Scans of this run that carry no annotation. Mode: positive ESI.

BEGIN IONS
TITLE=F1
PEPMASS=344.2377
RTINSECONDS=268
95.0819 34
132.1027 27
153.0767 29
175.1477 42
181.0759 25
212.1394 28
239.1466 100
240.1442 27
241.1443 27
249.1195 32
END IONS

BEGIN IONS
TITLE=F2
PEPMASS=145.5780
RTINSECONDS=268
103.9541 33
105.0669 53
116.0527 36
117.0602 37
120.1082 62
121.9663 32
129.1129 45
133.0452 61
134.0660 100
142.0558 34
END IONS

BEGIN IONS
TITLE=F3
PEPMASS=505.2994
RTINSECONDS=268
211.0585 20
249.1162 18
271.1493 19
277.1136 30
295.1216 100
295.1678 17
296.1311 36
299.1105 46
362.0862 21
490.3026 17
END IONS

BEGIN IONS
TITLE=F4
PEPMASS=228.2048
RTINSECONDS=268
119.0832 25
134.0814 23
147.1157 32
163.0439 19
165.1661 18
175.1469 45
181.0598 20
193.1584 100
194.1610 29
212.1309 46
END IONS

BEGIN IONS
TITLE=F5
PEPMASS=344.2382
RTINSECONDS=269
95.0876 35
107.0860 29
177.0630 32
193.1573 33
230.1421 46
239.1447 100
240.1482 28
241.1473 32
249.1212 42
267.1295 47
END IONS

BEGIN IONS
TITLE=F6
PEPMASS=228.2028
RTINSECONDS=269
106.0733 22
109.1015 26
119.0860 25
132.9936 21
135.1159 26
165.1653 25
175.1481 93
193.1601 59
212.1302 100
221.1387 70
END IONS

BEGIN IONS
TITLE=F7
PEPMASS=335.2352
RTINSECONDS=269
206.1297 20
212.1349 34
230.1446 100
231.1413 22
239.1509 39
252.9792 26
267.1355 34
293.0311 22
295.0887 20
333.1622 23
END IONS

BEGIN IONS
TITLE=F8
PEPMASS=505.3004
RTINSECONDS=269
233.1467 28
256.8728 21
295.1182 100
295.1947 21
296.1263 29
297.1432 17
299.1081 67
299.7040 23
369.0019 19
445.1768 17
END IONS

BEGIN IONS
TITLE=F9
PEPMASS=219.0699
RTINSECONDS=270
111.0779 33
155.0887 25
159.1190 29
163.1171 41
180.1380 48
187.0356 40
202.1718 21
217.0665 33
217.1014 100
217.2512 12
END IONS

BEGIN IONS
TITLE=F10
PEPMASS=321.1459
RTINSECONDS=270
107.0838 36
204.0634 37
206.1065 40
207.0732 36
214.0924 100
216.0563 36
223.0966 60
223.1803 35
233.1128 38
253.0312 39
END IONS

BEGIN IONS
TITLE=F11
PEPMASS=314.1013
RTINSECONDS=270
164.9775 53
165.0512 100
191.0353 68
212.0650 57
225.0570 57
239.1485 73
257.0670 61
263.1965 81
273.0192 71
294.1046 77
END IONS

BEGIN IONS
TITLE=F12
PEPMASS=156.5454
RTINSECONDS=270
100.0499 85
105.0754 65
116.9738 95
119.0163 73
125.0586 92
134.0626 77
137.0744 100
143.0722 95
143.0960 52
154.0373 82
END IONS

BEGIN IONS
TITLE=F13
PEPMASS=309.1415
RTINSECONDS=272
162.0994 45
230.1478 38
235.0976 41
264.1591 34
265.0882 100
288.9167 35
289.0858 42
293.1564 38
295.1528 37
309.1437 40
END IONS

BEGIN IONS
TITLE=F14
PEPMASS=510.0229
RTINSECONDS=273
231.0572 14
233.1548 16
286.7863 12
299.1089 100
299.1558 16
300.1118 25
301.1932 13
314.8994 11
405.7122 11
451.0852 11
END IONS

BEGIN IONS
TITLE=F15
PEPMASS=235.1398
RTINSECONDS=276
107.0814 12
108.0824 8
171.0950 7
175.1093 6
176.1076 7
192.1032 5
195.0989 9
219.0609 6
233.1136 5
233.1506 100
END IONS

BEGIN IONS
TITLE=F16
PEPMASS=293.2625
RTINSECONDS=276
101.9493 32
115.9641 34
140.1027 41
142.1308 40
160.1310 100
161.1390 43
233.1060 32
233.1520 46
245.0237 32
273.2219 36
END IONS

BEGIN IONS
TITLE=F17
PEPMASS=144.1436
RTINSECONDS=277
103.9623 34
111.0252 40
111.1007 43
119.0811 40
121.9640 100
122.0217 34
125.0583 52
128.9872 36
131.9692 37
133.0503 44
END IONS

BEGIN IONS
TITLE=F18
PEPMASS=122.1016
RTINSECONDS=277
107.0699 100
107.1017 83
111.9662 92
120.0207 96
120.0786 100
END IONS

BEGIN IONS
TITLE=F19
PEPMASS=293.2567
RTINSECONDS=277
124.1096 33
125.1314 31
140.0341 37
142.1210 28
160.1320 50
232.1404 30
233.1500 100
273.2181 43
273.2479 41
291.2232 34
END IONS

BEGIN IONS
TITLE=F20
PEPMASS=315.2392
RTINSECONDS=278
155.0358 55
189.0017 79
231.1259 59
268.2582 60
273.0867 67
275.0335 62
313.2021 71
313.2303 100
END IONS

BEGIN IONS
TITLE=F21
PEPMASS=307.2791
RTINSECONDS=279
131.9388 39
135.0470 45
189.0177 51
218.7448 25
265.1153 53
284.0917 54
284.9980 42
304.9975 33
305.1231 100
305.1577 67
END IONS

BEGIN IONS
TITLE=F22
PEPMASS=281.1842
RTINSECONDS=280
125.0931 19
136.1197 21
145.0316 16
218.9713 24
221.1511 100
222.1536 18
223.1605 21
243.0113 16
263.2006 18
279.1596 46
END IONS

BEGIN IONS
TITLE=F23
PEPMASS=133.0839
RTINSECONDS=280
113.9612 56
115.0524 51
118.0499 100
121.9661 49
END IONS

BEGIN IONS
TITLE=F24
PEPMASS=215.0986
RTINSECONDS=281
108.9440 49
125.9849 57
132.8981 79
170.0960 70
181.0309 23
186.9224 68
195.1366 83
197.1514 92
213.1627 81
215.0948 100
END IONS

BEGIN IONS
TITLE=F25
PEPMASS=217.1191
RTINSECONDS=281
115.0526 83
135.0864 88
138.9480 81
173.1408 100
177.9866 88
187.0886 33
200.0764 77
215.0642 69
215.0934 85
END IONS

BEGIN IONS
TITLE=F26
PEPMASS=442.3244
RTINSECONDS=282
191.1465 20
231.0830 18
233.1532 100
243.0332 23
246.1295 27
271.9496 26
291.2260 20
313.2225 25
398.2258 20
440.2243 22
END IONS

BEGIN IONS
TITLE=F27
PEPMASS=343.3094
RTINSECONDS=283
206.0306 34
241.2339 100
249.1135 46
256.9374 51
264.0571 35
274.1163 38
275.1682 41
283.1101 47
296.7460 48
327.2258 49
END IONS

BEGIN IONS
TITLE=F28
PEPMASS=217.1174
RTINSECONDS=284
125.9894 100
130.0055 80
131.0694 86
131.9731 68
162.0805 95
174.9941 68
195.0645 97
196.9225 58
199.0952 76
215.1225 83
END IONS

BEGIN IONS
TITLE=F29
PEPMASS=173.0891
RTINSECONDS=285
105.0673 48
119.0848 63
120.1097 57
132.0028 53
132.0439 43
145.0653 43
148.1225 46
150.0150 100
152.9464 49
160.0502 60
END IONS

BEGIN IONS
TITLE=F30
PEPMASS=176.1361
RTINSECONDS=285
103.0528 63
117.0653 52
129.1154 49
131.0899 49
133.1047 56
134.9984 45
138.1282 53
147.1160 100
157.9992 45
174.1406 52
END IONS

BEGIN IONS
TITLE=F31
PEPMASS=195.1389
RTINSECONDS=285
103.0467 22
105.0673 36
109.0999 33
111.0843 23
119.0849 34
156.9738 22
165.1602 30
175.1465 82
176.1523 37
193.1583 100
END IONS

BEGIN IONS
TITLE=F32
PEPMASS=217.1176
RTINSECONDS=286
132.0005 68
133.1047 69
134.9267 73
149.0076 68
157.0835 61
177.0135 92
178.0421 69
215.0524 76
215.0940 100
215.1224 61
END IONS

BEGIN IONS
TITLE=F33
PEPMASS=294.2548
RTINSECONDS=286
142.1207 61
160.1362 83
177.1273 73
203.0991 83
232.0548 66
233.1169 73
233.1539 100
252.9689 66
277.1287 87
292.2385 80
END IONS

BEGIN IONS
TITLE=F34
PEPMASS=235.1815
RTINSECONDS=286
100.9927 13
175.1257 14
179.0977 6
185.9199 14
217.1555 5
228.1431 10
233.1169 12
233.1529 100
END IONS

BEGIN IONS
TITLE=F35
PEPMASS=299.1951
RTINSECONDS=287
112.9619 60
165.0171 60
208.0002 66
211.0565 100
233.1493 63
237.1414 89
252.1184 53
257.2466 75
271.0758 52
281.2482 52
END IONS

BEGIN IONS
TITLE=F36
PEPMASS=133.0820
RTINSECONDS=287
99.9854 20
104.0713 58
105.9555 55
113.9613 52
116.0664 66
116.1050 55
119.8918 47
131.0573 100
END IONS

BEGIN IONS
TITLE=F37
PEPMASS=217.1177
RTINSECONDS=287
127.0908 36
130.0736 74
151.1151 88
197.1544 86
198.1559 82
203.1385 94
215.0466 100
215.1138 88
END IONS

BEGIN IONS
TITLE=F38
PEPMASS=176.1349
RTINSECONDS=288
115.0546 90
115.0696 98
131.0831 77
145.0629 94
151.9858 82
155.0775 80
158.1128 100
161.1143 78
174.0531 82
174.1292 78
END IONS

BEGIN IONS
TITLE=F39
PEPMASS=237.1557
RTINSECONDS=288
132.0006 75
137.0966 87
163.0777 95
163.1641 70
166.1207 73
197.9627 96
207.1059 100
221.0701 68
235.1268 75
235.1590 82
END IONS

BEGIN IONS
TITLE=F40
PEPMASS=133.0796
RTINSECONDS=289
92.0475 93
113.9581 50
114.0962 48
116.0493 83
116.1050 80
121.0888 98
131.0581 100
END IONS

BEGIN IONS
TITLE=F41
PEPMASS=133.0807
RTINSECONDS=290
106.0620 95
107.0850 91
115.9636 95
116.0450 70
118.0557 100
END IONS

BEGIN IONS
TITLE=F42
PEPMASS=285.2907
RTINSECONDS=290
121.1041 90
139.1428 82
174.8942 100
186.9852 96
192.9582 84
217.1088 78
245.1067 65
247.2390 88
281.9094 61
283.1703 96
END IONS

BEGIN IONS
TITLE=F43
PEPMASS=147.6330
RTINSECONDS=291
99.0861 27
111.1089 39
120.1110 43
123.9633 43
129.1126 42
131.9320 42
132.0697 100
133.9588 29
139.0442 30
141.1403 27
END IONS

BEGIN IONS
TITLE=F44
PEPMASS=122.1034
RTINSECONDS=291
103.9517 35
106.0640 31
107.0700 100
120.0117 35
END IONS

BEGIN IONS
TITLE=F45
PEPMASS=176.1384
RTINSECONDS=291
97.0585 62
117.0698 63
119.0871 63
121.0954 68
129.1178 72
140.1021 66
147.1216 86
158.0028 56
174.0843 56
174.1110 100
END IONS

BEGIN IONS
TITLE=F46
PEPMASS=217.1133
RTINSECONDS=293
147.0590 29
151.1090 100
157.0488 73
175.1444 30
176.1095 43
199.0450 40
200.0540 56
201.1644 42
214.9856 43
215.1402 43
END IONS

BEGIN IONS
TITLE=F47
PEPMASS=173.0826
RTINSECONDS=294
111.0498 71
119.0957 86
122.0190 49
129.1109 100
133.9279 62
140.9489 68
152.9933 48
153.0130 71
171.0630 62
171.1411 86
END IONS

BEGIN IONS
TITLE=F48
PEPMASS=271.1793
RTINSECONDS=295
118.0016 64
132.9855 44
135.1126 53
167.0220 42
221.1499 54
228.2335 47
250.9919 46
251.2031 100
254.2049 44
269.1544 45
END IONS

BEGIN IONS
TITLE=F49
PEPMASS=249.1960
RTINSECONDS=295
91.0518 33
133.1002 41
161.0975 54
167.1095 36
175.1153 32
191.1410 70
206.1277 33
231.1732 78
237.0251 32
247.1287 100
END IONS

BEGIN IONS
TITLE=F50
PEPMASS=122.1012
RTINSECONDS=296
106.0650 100
107.0728 68
120.0248 18
120.0727 62
END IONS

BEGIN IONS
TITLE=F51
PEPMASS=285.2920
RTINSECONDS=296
143.0306 89
164.9277 58
185.1585 98
206.1077 87
207.1402 62
225.1358 100
247.1281 69
267.1409 71
268.2641 82
283.1536 60
END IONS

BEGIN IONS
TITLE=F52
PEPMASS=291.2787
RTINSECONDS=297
116.1072 24
146.1194 27
160.1330 100
174.0874 24
185.1315 29
207.1776 26
233.1498 24
273.2148 35
273.2537 25
289.1259 28
END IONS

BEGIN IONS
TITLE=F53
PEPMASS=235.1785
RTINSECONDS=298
121.0823 19
175.0180 18
190.1658 19
195.0953 13
215.1432 16
217.1675 17
219.1749 12
233.1142 15
233.1504 100
233.2023 19
END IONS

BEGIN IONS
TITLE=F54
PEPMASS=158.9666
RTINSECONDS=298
117.9347 19
121.9685 21
128.9460 6
131.0582 21
133.0980 19
140.1045 25
141.9571 19
146.0786 41
157.0488 41
157.0826 100
END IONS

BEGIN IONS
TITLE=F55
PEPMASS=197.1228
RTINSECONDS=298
101.9489 77
123.0432 91
123.0587 46
128.9618 54
134.1077 100
135.0009 53
149.0225 88
172.9810 81
176.0461 49
195.1703 68
END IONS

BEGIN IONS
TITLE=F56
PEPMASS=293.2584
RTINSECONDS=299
100.0731 33
133.0980 33
140.1092 44
157.0563 32
160.1338 92
225.0732 43
233.1506 100
250.0472 30
273.2123 33
274.2186 62
END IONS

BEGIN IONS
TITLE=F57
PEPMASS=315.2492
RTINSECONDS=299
135.0009 100
139.1100 55
193.0440 67
228.1134 82
232.9228 62
249.0068 72
266.9622 62
285.0655 58
313.1593 65
313.3002 73
END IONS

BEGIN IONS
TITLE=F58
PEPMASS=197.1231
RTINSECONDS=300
111.1087 55
112.0714 35
121.0976 35
133.0843 38
139.1148 45
154.0610 46
163.9837 42
165.0519 100
195.1009 47
195.1257 38
END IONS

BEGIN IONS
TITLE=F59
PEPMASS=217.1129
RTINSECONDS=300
97.0997 81
146.1171 96
161.0741 46
166.9451 83
169.0159 70
177.1250 100
196.9117 65
198.1085 76
201.0460 57
201.1194 72
END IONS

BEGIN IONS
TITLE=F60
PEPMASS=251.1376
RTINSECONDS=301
131.0833 19
137.1340 19
139.0772 19
150.0469 22
168.1143 17
189.1580 24
193.9991 19
209.1164 100
211.9795 18
249.1895 37
END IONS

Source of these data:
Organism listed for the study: Homo sapiens
Acquired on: maXis
Preparation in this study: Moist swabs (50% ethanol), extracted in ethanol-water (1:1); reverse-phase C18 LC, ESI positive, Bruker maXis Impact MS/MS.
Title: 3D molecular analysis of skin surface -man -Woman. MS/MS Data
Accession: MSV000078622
